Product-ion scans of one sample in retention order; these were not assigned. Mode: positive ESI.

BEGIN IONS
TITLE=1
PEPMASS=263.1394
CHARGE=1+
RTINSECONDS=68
64.9780 8
70.0655 100
86.0965 15
238.0973 8
263.1393 20
END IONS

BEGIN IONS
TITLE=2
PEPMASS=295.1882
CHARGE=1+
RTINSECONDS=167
52.9962 5
163.0759 9
198.7635 6
237.1094 12
278.1751 10
295.1884 100
END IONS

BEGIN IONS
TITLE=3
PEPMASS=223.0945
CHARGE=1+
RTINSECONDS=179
56.9655 4
73.9558 5
91.0540 7
93.0697 5
101.0596 4
111.0452 5
163.1118 6
176.9812 10
199.9967 11
223.0944 100
END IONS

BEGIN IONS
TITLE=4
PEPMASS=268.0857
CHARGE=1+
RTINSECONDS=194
107.0493 21
147.0453 3
171.0323 5
189.0435 5
209.0484 4
221.0962 5
227.0590 55
245.0699 100
246.0734 5
249.0921 5
250.0949 3
263.0806 56
END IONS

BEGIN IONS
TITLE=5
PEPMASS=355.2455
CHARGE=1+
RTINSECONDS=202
71.0296 11
84.0810 13
125.0226 12
355.2477 100
END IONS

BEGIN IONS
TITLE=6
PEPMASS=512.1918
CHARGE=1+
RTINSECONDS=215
70.9062 4
203.0637 5
295.9567 5
413.1369 9
423.1226 100
424.1264 13
441.1338 20
442.1407 6
459.1436 45
460.1462 8
477.1506 7
END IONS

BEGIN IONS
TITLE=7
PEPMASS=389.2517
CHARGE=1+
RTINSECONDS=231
69.9549 5
91.8649 6
104.0708 11
191.8431 5
200.8235 5
205.9787 6
371.1776 5
389.2510 100
END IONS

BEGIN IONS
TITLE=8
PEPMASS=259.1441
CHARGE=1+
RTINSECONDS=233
57.9454 6
122.0602 15
164.0710 8
231.1496 71
259.1460 100
END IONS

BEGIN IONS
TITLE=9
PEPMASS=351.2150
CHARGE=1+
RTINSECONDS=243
51.9357 6
57.0373 6
90.9769 8
190.0934 7
271.7827 10
300.6714 8
306.9668 8
332.2238 12
351.2148 100
END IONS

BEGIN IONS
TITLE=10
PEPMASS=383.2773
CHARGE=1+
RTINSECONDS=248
72.1011 3
106.1168 3
123.0425 3
137.0568 3
197.1155 4
348.0427 3
383.2777 100
END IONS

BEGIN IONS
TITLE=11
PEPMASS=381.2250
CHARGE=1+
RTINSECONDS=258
51.9673 3
88.8705 4
209.0776 6
381.2249 100
END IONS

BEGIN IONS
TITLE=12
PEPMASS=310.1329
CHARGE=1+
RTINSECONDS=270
81.0702 5
213.0795 8
231.0904 8
239.0957 8
251.0950 9
257.1060 5
269.1061 45
287.1169 100
288.1206 8
305.1275 100
306.1311 5
310.1336 4
END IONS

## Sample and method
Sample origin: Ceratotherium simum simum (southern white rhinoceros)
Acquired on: Q Exactive
Preparation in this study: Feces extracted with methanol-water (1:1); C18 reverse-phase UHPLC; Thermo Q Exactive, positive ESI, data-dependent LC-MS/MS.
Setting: zoo
Sex: female
Material: feces
Health: healthy
Method: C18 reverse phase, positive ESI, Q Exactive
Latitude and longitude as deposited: 32.88 N, 117.23 W
Extract: methanol-water (1:1)
Study: SD Zoo - Rhino fecal samples 2019
Accession: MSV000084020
